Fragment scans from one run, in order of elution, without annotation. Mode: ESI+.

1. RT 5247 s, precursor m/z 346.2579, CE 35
strong (>30%): 279.323 328.193 329.152
medium (5-30%): 194.901 199.045 211.007 297.087 310.242 311.029 315.268

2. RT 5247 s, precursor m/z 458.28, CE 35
strong (>30%): 423.403 440.105
medium (5-30%): 251.131 290.258 371.307 372.412 383.467 412.456 417.266 438.014

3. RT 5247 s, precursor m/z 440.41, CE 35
strong (>30%): 186.170 422.115
medium (5-30%): 175.186 261.242 279.325 365.820 381.390 382.395 409.092 431.267

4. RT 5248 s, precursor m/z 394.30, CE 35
strong (>30%): 376.053
medium (5-30%): 204.080 227.095 266.977 284.722 338.854 345.341 348.199 349.144 377.131

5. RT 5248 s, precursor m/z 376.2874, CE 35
strong (>30%): 341.347 358.074
medium (5-30%): 207.239 265.318 288.356 330.403 342.070 358.965
weak (<5%): 258.188 348.269

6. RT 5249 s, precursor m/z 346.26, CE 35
strong (>30%): 279.290 328.224 329.064
medium (5-30%): 185.155 211.159 221.213 251.096 275.015 297.136 310.209

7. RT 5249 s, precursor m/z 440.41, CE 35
strong (>30%): 186.210 298.288 422.279
medium (5-30%): 280.302 353.264 404.342 405.021 423.473
weak (<5%): 387.208 391.178

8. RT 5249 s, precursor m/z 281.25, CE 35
strong (>30%): 245.304 263.269
medium (5-30%): 175.033 189.132 191.102 200.067 223.107 227.241 235.071 239.193

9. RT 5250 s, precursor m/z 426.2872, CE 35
strong (>30%): 407.848
medium (5-30%): 175.144 187.121 208.149 298.115 357.167 377.457 391.271 409.472 411.106

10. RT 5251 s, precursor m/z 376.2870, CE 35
strong (>30%): 341.266 358.126 359.268
medium (5-30%): 207.237 234.905 287.102 295.316 326.966
weak (<5%): 323.149 330.208

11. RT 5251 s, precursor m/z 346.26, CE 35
strong (>30%): 279.267 293.054 328.064 329.066
medium (5-30%): 235.122 297.049 310.204 311.026 315.107 336.807

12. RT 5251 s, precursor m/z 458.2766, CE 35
strong (>30%): 440.266
medium (5-30%): 274.198 279.309 366.441 409.288 414.017 422.038 427.199 439.303 441.263

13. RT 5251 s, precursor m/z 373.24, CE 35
strong (>30%): 279.286 355.370
medium (5-30%): 200.940 211.207 265.244 281.251 316.765 337.415 354.670 364.394

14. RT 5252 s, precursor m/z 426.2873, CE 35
strong (>30%): 408.037
medium (5-30%): 306.203 336.220 339.394 363.804 380.316 385.145 390.059 391.423 409.306

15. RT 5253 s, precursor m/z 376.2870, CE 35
strong (>30%): 341.359 359.009
medium (5-30%): 195.181 220.886 248.072 270.020 313.267 323.216 357.993
weak (<5%): 339.903

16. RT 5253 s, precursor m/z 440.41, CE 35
strong (>30%): 186.204 298.350 422.202
medium (5-30%): 280.228 353.337 386.838 404.901 422.870
weak (<5%): 253.260 268.866

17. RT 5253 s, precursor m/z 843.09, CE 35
strong (>30%): 450.042 544.054 561.284 596.573 656.680 678.327 707.039 801.841 807.563 825.762

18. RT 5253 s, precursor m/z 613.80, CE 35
strong (>30%): 423.696 553.270 595.439 596.517
medium (5-30%): 264.217 358.124 380.843 493.261 503.266 613.806

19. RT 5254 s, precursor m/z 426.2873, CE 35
strong (>30%): 323.357 408.157
medium (5-30%): 250.215 310.015 314.126 372.701 384.084 385.183 385.827 408.919

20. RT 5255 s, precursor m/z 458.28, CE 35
strong (>30%): 239.117 284.136 311.282 381.077 391.211 409.256 413.106 417.316 421.678 439.283

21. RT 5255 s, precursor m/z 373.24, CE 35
strong (>30%): 355.315
medium (5-30%): 154.910 159.125 170.996 265.314 279.156 283.128 299.286 327.116 337.393

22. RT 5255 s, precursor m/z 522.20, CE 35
strong (>30%): 299.060 335.194 394.201 455.163 503.428
medium (5-30%): 194.773

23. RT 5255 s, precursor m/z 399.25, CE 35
strong (>30%): 279.136 381.274
medium (5-30%): 253.126 277.262 382.363 390.836
weak (<5%): 124.959 241.072 269.130 325.286

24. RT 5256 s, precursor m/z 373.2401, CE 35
strong (>30%): 279.233 355.361
medium (5-30%): 178.962 193.085 211.085 281.254 283.005 327.168 337.203 341.009

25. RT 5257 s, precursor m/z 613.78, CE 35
strong (>30%): 323.861 487.111 496.713 553.877 585.854 595.147 596.037 596.707
medium (5-30%): 503.286 564.093

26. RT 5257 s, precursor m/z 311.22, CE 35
strong (>30%): 293.187
medium (5-30%): 211.062 275.323
weak (<5%): 143.004 167.141 252.131 253.214 267.274 269.056 283.269

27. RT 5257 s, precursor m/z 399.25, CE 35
strong (>30%): 253.122 279.141 381.259
medium (5-30%): 363.342
weak (<5%): 212.975 227.056 228.222 255.223 325.200 368.148

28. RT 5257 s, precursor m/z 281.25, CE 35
strong (>30%): 245.229 263.329
medium (5-30%): 105.081 147.053 149.069 175.081 182.839 191.217 197.022 239.246

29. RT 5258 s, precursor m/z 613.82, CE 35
strong (>30%): 578.168 595.466 596.238
medium (5-30%): 252.034 327.240 357.131 358.078 379.293 521.088 572.276

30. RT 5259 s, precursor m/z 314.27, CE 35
strong (>30%): 296.723 297.344
medium (5-30%): 273.057 279.335 283.185 295.926 309.197
weak (<5%): 268.263 282.171 302.870

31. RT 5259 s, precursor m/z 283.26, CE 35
strong (>30%): 247.304 265.133
medium (5-30%): 109.066 121.110 135.056 149.079 164.968 225.137 229.105 239.240

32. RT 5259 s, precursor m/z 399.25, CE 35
strong (>30%): 279.161 381.317
medium (5-30%): 253.190 363.309
weak (<5%): 157.020 213.058 240.746 269.255 305.350 309.787

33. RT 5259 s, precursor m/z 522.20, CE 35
strong (>30%): 486.591 503.939 505.475
medium (5-30%): 212.122 320.371 398.219 448.887 476.327 490.249 492.176

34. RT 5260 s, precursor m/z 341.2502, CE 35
strong (>30%): 323.331
medium (5-30%): 247.270 299.223 305.233
weak (<5%): 135.141 142.992 149.117 156.860 164.972 295.203

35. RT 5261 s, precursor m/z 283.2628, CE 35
strong (>30%): 265.225
medium (5-30%): 100.910 137.086 165.034 169.026 190.976 197.033 213.009 225.164 239.271

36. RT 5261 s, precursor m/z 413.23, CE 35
strong (>30%): 395.273
medium (5-30%): 215.221 237.168 261.076 291.335 297.128 325.300 354.237 369.312 396.215

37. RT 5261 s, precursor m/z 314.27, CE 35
strong (>30%): 297.129
medium (5-30%): 283.232 296.205
weak (<5%): 207.257 268.000 270.142 271.977 287.360 305.244

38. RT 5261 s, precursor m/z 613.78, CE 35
strong (>30%): 229.218 305.225 468.385 477.526 485.357 509.337 529.932 545.303 551.572 595.685

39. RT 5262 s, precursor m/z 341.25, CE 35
strong (>30%): 323.271
medium (5-30%): 247.275
weak (<5%): 135.088 157.181 175.179 259.209 299.167 305.307

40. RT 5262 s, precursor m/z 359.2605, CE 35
strong (>30%): 341.302
medium (5-30%): 247.251 251.246 265.207
weak (<5%): 186.967 310.156 315.208 323.273

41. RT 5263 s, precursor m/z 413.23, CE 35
strong (>30%): 377.378 395.385
medium (5-30%): 212.986 237.301 251.129 303.723 305.267 311.360 319.378 345.958

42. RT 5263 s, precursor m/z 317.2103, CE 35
strong (>30%): 271.206 299.188
medium (5-30%): 211.202 215.174 243.194 253.175 261.097
weak (<5%): 197.133 209.126 233.179

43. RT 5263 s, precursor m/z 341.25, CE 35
strong (>30%): 324.299
medium (5-30%): 201.096 260.014 324.995
weak (<5%): 135.857 157.114 168.002 226.942 248.241 333.270

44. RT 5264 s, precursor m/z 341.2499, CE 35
strong (>30%): 323.317
medium (5-30%): 247.211
weak (<5%): 134.991 149.034 157.092 299.119

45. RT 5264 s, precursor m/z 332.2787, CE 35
strong (>30%): 97.086 279.191 314.137 315.272
medium (5-30%): 189.076 247.028 248.049 296.202 297.116 317.249

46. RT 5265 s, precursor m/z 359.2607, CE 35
strong (>30%): 341.251
medium (5-30%): 251.289 265.298 315.263
weak (<5%): 177.027 247.268 323.285

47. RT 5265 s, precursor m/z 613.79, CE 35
strong (>30%): 357.233 399.075 567.477 575.282 595.966
medium (5-30%): 440.852 492.056 506.395 507.364 563.794

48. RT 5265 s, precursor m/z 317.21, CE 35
strong (>30%): 271.279 299.209
medium (5-30%): 211.221 215.162 243.223 253.269 261.164
weak (<5%): 189.058 257.005 289.117

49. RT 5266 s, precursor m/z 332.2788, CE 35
strong (>30%): 227.239 279.327 283.230 296.224 314.199
medium (5-30%): 183.015 195.140 239.123 244.224 301.311

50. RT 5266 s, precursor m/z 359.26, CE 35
strong (>30%): 341.285
medium (5-30%): 251.282 265.287
weak (<5%): 135.133 247.213 310.007 315.205 323.268

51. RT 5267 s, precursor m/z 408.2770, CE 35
strong (>30%): 374.421 390.442 391.280
medium (5-30%): 121.131 173.046 183.067 199.154 263.231 281.276 367.209

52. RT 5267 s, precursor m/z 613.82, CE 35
strong (>30%): 523.343 595.271
medium (5-30%): 274.799 393.455 451.082 506.274 551.302 559.290 596.061 596.694

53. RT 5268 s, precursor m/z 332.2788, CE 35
strong (>30%): 197.099 227.103 255.240 261.265 279.241 297.169 315.329
medium (5-30%): 282.951 287.254 295.981

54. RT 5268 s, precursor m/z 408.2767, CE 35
strong (>30%): 390.384
medium (5-30%): 169.198 201.064 287.076 323.356 341.196 359.168 367.039 389.694 391.227

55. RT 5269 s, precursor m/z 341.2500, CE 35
strong (>30%): 325.184
medium (5-30%): 301.199 307.147
weak (<5%): 174.920 199.170 249.079 261.069 294.922 325.908

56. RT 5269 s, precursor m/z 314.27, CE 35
strong (>30%): 296.002 297.259
medium (5-30%): 272.964 279.212
weak (<5%): 138.061 147.109 264.062 269.999 294.229 305.118

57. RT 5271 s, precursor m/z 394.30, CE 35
strong (>30%): 376.258 377.283
medium (5-30%): 150.993 204.075 243.176 299.139 341.322 345.167 352.960 359.063

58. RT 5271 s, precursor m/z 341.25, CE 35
strong (>30%): 325.225
medium (5-30%): 307.236
weak (<5%): 174.887 301.174

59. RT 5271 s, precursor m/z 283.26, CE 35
strong (>30%): 247.158 265.172
medium (5-30%): 101.015 109.050 135.130 149.082 176.983 191.137 199.132 225.110

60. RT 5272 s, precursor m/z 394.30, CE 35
strong (>30%): 220.079 341.301 351.365 360.081 363.290 376.182 376.897 384.878
medium (5-30%): 184.990 253.963

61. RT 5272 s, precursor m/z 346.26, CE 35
strong (>30%): 310.304 328.256 329.151
medium (5-30%): 140.996 149.120 151.115 191.196 251.317 253.231 293.083

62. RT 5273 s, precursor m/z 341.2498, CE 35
strong (>30%): 325.224
medium (5-30%): 307.238
weak (<5%): 301.223

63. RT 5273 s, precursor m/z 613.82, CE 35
strong (>30%): 433.162 595.785
medium (5-30%): 269.226 452.132 453.296 461.473 493.317 505.233 551.792 596.679

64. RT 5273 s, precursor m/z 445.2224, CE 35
strong (>30%): 179.123 288.989 357.249 371.208 372.067 385.432 409.471 411.340 426.393 427.335

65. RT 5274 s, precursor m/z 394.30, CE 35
strong (>30%): 376.379 377.170
medium (5-30%): 149.172 317.353 334.302 335.100 342.847 359.243 367.312 392.046

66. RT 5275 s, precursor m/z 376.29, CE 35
strong (>30%): 341.306 358.894
medium (5-30%): 106.973 195.140 196.986 253.955 262.964 323.136 327.104 331.313

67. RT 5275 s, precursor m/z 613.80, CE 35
strong (>30%): 238.072 324.059 491.474 551.327 577.316 595.098 596.488
medium (5-30%): 358.197 497.126 582.049

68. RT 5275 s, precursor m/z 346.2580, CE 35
strong (>30%): 279.257 293.192 310.221 328.144 328.910
medium (5-30%): 150.913 169.004 183.064 197.248 250.922

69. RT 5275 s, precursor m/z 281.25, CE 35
strong (>30%): 245.196 263.141
medium (5-30%): 96.987 149.116 161.076 199.095 211.071 223.278 237.115 239.092

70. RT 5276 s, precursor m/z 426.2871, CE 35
strong (>30%): 390.481 408.105 409.255
medium (5-30%): 256.957 322.160 339.152 356.402 372.152 391.254 416.957

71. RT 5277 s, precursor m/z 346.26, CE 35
strong (>30%): 279.231 309.981 328.094 329.145
medium (5-30%): 213.132 283.342 297.214 299.941 311.199 341.350

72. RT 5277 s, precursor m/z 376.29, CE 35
strong (>30%): 331.256 341.277 358.156 359.128
medium (5-30%): 237.119 253.007 266.203 309.903 327.378 334.976

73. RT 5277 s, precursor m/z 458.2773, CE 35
strong (>30%): 439.967 440.829 444.757 449.720
medium (5-30%): 221.903 239.262 248.292 297.121 338.360 387.216

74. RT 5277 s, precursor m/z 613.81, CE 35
strong (>30%): 324.971 391.238 451.067 477.041 577.994 590.319 595.418
medium (5-30%): 358.114 492.284 596.223

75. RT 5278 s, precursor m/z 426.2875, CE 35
strong (>30%): 408.343
medium (5-30%): 137.091 257.132 269.002 315.231 380.014 398.191 407.675 409.370 416.902

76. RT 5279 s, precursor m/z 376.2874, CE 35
strong (>30%): 327.203 330.187 341.218 358.247 358.987
medium (5-30%): 201.192 231.253 281.065 322.913 340.368

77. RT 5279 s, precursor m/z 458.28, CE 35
strong (>30%): 183.173 266.837 297.039 358.383 388.819 423.241 437.470 440.026 441.410 445.953

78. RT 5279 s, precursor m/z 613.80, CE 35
strong (>30%): 474.414 490.083 582.189 595.980
medium (5-30%): 271.187 354.994 523.532 538.962 578.009 596.584

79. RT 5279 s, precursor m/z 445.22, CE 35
strong (>30%): 311.133 315.330 335.214 337.317 357.306 381.215 411.297 413.167 427.287 429.248

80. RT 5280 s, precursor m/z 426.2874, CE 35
strong (>30%): 281.216 408.203 409.213
medium (5-30%): 336.992 339.377 379.724 391.171 395.429 397.996 407.341

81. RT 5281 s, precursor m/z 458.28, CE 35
strong (>30%): 372.893 422.817 427.356 440.141
medium (5-30%): 264.992 375.332 391.194 399.323 417.304 423.521

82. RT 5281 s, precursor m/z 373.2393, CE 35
strong (>30%): 281.161 355.229
medium (5-30%): 211.031 224.974 279.332 283.323 284.882 328.025 337.248 356.294

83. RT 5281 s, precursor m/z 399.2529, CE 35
strong (>30%): 209.073 241.181 279.169 299.131 363.129 381.462
medium (5-30%): 184.974 207.199 277.218 382.261

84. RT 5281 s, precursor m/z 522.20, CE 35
strong (>30%): 318.035 390.358 490.301 503.579 504.259
medium (5-30%): 157.976 239.021 264.214 299.230 487.350

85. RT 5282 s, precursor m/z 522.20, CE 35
strong (>30%): 179.085 447.287 480.149 501.837
medium (5-30%): 503.411 504.573

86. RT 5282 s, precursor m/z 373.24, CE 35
strong (>30%): 355.090
medium (5-30%): 259.075 279.219 283.043 327.272 331.216 337.212 355.847
weak (<5%): 168.898 338.330

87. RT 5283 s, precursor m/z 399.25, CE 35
strong (>30%): 279.130 381.305
medium (5-30%): 227.062 243.207 253.243 283.329 327.285 353.234 363.363 382.200

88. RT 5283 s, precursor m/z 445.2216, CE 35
strong (>30%): 335.312 355.372 399.104 411.281 427.325 429.057
medium (5-30%): 180.941 239.216 315.377 371.151

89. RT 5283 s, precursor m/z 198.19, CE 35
strong (>30%): 82.931 92.906 96.951 180.113
medium (5-30%): 107.052 114.020 121.062 125.038 140.010 168.922

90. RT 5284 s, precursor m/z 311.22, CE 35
strong (>30%): 293.153
medium (5-30%): 133.108 139.038 197.170 222.990 264.957 267.254
weak (<5%): 171.222 193.244 283.167

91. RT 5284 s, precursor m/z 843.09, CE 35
strong (>30%): 701.401 807.528 824.598
medium (5-30%): 247.815

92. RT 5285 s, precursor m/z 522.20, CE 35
strong (>30%): 198.133 486.668 504.672 513.116
medium (5-30%): 209.004 276.881 294.142 461.230 463.070 489.327

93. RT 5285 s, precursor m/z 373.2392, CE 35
strong (>30%): 355.390
medium (5-30%): 250.272 265.200 279.327 280.783 283.063 310.301 337.333 346.118 364.249

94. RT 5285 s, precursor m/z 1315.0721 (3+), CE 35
strong (>30%): 1853.144 1892.912 1921.623 1957.466 1984.570 1985.947
medium (5-30%): 1960.010 1973.713 1990.763 1993.579

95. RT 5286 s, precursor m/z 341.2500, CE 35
strong (>30%): 323.338
medium (5-30%): 247.180 305.359
weak (<5%): 121.017 135.008 269.222 272.316 299.188 332.211

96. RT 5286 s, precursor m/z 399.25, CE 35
strong (>30%): 253.185 279.041 381.327
medium (5-30%): 213.147 236.956 254.777 311.126 355.329 363.320 382.226

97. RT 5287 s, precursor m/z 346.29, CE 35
strong (>30%): 310.249 328.148
medium (5-30%): 136.954 151.068 160.958 183.106 220.935 225.029 240.900 295.102

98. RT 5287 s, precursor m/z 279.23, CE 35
strong (>30%): 221.169 261.252
medium (5-30%): 135.082 148.999 154.998 166.969 193.128 205.006 235.035 243.269

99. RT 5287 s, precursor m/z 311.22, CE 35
strong (>30%): 293.171
medium (5-30%): 253.177 275.145
weak (<5%): 168.848 185.144 197.036 239.159 251.243

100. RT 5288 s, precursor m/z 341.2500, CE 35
strong (>30%): 323.336
weak (<5%): 135.142 247.128 305.328

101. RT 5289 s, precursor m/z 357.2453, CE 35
strong (>30%): 341.352
medium (5-30%): 251.200
weak (<5%): 201.117 247.173

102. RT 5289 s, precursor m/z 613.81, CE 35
strong (>30%): 357.211 358.061 385.339 468.497 542.051 577.509 595.452 596.068
medium (5-30%): 547.149 582.520

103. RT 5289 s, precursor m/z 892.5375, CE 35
strong (>30%): 875.406
medium (5-30%): 306.992 419.361 592.869 769.149 771.260 783.509 874.688
weak (<5%): 315.104 373.333

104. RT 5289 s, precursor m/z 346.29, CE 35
strong (>30%): 279.195 293.284 328.290 329.329
medium (5-30%): 154.952 239.268 241.191 255.276 295.745 330.319

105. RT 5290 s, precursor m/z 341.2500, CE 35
strong (>30%): 323.290
weak (<5%): 157.059 173.014 247.224 305.379

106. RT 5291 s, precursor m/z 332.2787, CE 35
strong (>30%): 227.237 279.345 314.111 315.110
medium (5-30%): 169.007 200.142 238.969 258.235 261.109 297.306

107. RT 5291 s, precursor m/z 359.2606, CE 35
strong (>30%): 341.389
medium (5-30%): 340.774
weak (<5%): 120.972 151.196 173.200 196.952 250.736 253.208 268.211

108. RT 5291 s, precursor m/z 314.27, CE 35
strong (>30%): 297.181
medium (5-30%): 269.038 273.050 279.269 283.171
weak (<5%): 190.008 290.950 297.813

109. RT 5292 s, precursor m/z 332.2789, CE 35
strong (>30%): 279.339 314.083 315.080
medium (5-30%): 139.061 168.932 189.161 227.247 241.891 255.071 283.121

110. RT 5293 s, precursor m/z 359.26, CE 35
strong (>30%): 251.279 341.326
medium (5-30%): 265.164
weak (<5%): 140.907 165.084 211.213 247.294 318.221 328.245 331.279

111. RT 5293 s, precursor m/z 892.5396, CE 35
strong (>30%): 875.002
medium (5-30%): 312.872 353.117 549.230 592.687 595.599 743.655 772.074 875.743
weak (<5%): 787.420

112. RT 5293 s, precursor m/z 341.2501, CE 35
strong (>30%): 325.267
medium (5-30%): 211.091
weak (<5%): 159.041 175.009 301.154 307.226 312.217

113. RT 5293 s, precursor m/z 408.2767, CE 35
strong (>30%): 390.371
medium (5-30%): 157.173 181.045 263.192 267.192 347.998 354.176 359.114 367.369 372.342

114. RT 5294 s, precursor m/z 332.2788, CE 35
strong (>30%): 279.190 314.283
medium (5-30%): 163.153 199.930 220.268 227.947 254.999 283.271 301.223 314.892

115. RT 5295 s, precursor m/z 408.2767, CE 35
strong (>30%): 358.998 390.145
medium (5-30%): 197.110 245.952 265.157 273.258 318.782 355.219 386.076 391.149

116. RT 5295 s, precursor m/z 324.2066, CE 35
strong (>30%): 268.261
weak (<5%): 212.056

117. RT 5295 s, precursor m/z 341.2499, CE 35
strong (>30%): 325.216
medium (5-30%): 307.299
weak (<5%): 259.003 289.263 301.265

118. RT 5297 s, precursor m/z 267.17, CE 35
strong (>30%): 154.927 210.972
medium (5-30%): 98.882
weak (<5%): 249.222

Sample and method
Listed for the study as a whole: food metagenome, blank sample
Instrument: LTQ-FT (Thermo Fisher Scientific)
Run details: food: Honey; organism: food metagenome
Data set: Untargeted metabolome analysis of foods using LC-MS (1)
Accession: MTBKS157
